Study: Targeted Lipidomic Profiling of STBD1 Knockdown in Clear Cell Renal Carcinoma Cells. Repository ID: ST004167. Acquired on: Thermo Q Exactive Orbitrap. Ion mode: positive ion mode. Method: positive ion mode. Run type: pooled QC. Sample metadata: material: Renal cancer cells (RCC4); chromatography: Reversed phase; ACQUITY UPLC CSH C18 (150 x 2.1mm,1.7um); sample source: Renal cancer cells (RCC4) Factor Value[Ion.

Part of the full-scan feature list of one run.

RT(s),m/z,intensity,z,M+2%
813,707.5942,5.4e4,-,-
814,618.6199,6.0e5,1,11
814,848.6970,6.0e5,1,16
814,636.6306,5.6e5,1,10
814,826.7153,2.3e5,1,-
814,674.5863,7.8e4,1,-
816,688.6236,1.3e5,1,-
816,816.6501,8.2e4,1,-
816,648.6308,6.0e4,-,-
816,640.6021,5.2e4,-,-
818,1002.7838,1.0e5,1,-
818,1024.7658,9.6e4,1,-
818,786.6392,9.0e4,1,-
818,646.6129,4.9e4,-,-
818,698.6682,4.0e4,-,-
818,720.6496,3.9e4,-,-
823,605.5489,5.7e5,1,-
823,536.5774,3.2e5,1,-
823,846.2943,1.8e5,1,66
823,920.2758,1.4e5,1,-
823,1444.4048,1.2e5,-,-
823,800.6610,8.5e4,1,-
823,805.6169,7.8e4,-,-
823,936.6848,4.3e4,-,-
823,414.8683,3.8e4,-,-
824,663.5328,8.8e5,1,13
824,642.6037,6.4e5,1,-
824,341.3051,4.7e5,1,-
824,673.5747,4.4e5,1,13
824,705.5179,3.3e5,1,30
824,226.9514,2.5e5,-,-
824,1230.1200,2.0e5,1,35
824,830.7001,1.7e5,1,16
824,783.5349,1.7e5,1,-
824,695.6812,1.6e5,-,-
824,709.5292,1.4e5,-,-
824,916.7090,1.3e5,1,-
824,777.5171,1.2e5,1,-
824,845.5053,8.3e4,1,-
824,773.5066,8.0e4,-,-
824,804.6851,7.2e4,1,-
824,767.5140,7.0e4,-,-
824,856.7165,6.5e4,1,-
824,424.8969,6.5e4,-,-
824,930.7258,5.8e4,1,-
824,666.5073,4.4e4,-,-
824,488.3015,4.3e4,-,-
824,790.4955,3.9e4,-,-
826,788.6530,9.7e4,1,-
826,646.5593,7.3e4,-,-
826,668.6187,6.9e4,-,-
826,220.9346,5.1e4,-,-
826,502.3169,4.5e4,1,-
826,1298.1427,4.1e4,1,-
826,909.4804,4.0e4,-,-
826,680.4810,4.0e4,-,-
828,699.5906,2.3e5,1,-
828,631.5639,1.4e5,1,-
828,694.6348,4.7e4,-,-
828,473.2656,4.1e4,-,-
831,845.8809,2.3e5,1,-
831,964.9016,2.2e5,1,23
831,686.6433,9.8e4,-,-
831,664.6612,8.9e4,-,-
831,949.6961,5.2e4,-,-
833,935.6811,6.6e4,-,-
834,634.6503,1.8e5,-,-
834,850.7115,1.5e5,-,-
836,872.7108,5.9e5,1,17
836,898.7269,4.2e5,1,20
836,660.6266,2.9e5,-,-
836,638.6452,2.4e5,-,-
836,846.6957,2.1e5,1,-
836,760.6796,1.5e5,-,-
836,685.4361,1.4e5,-,-
836,407.3330,1.1e5,-,-
836,720.6870,9.6e4,-,-
836,751.5625,8.6e4,-,-
836,430.9142,8.3e4,-,-
836,922.7222,7.0e4,-,-
836,252.2037,6.0e4,-,-
836,690.5058,5.4e4,-,-
836,262.1799,4.7e4,-,-
836,233.1898,4.6e4,-,-
836,253.1796,4.5e4,-,-
836,275.2774,4.3e4,-,-
836,843.7349,4.1e4,1,-
837,981.1743,8.2e5,1,-
837,981.3845,7.6e5,1,44
837,981.3634,5.6e5,1,-
837,979.2806,5.4e5,-,-
837,994.2939,4.3e5,1,80
837,965.2536,4.1e5,1,74
837,429.0886,3.0e5,-,-
837,981.4145,3.0e5,1,-
837,288.9220,2.7e5,-,-
837,503.1080,2.7e5,-,-
837,245.3153,2.6e5,-,-
837,963.2525,1.9e5,1,-
837,245.5652,1.7e5,-,-
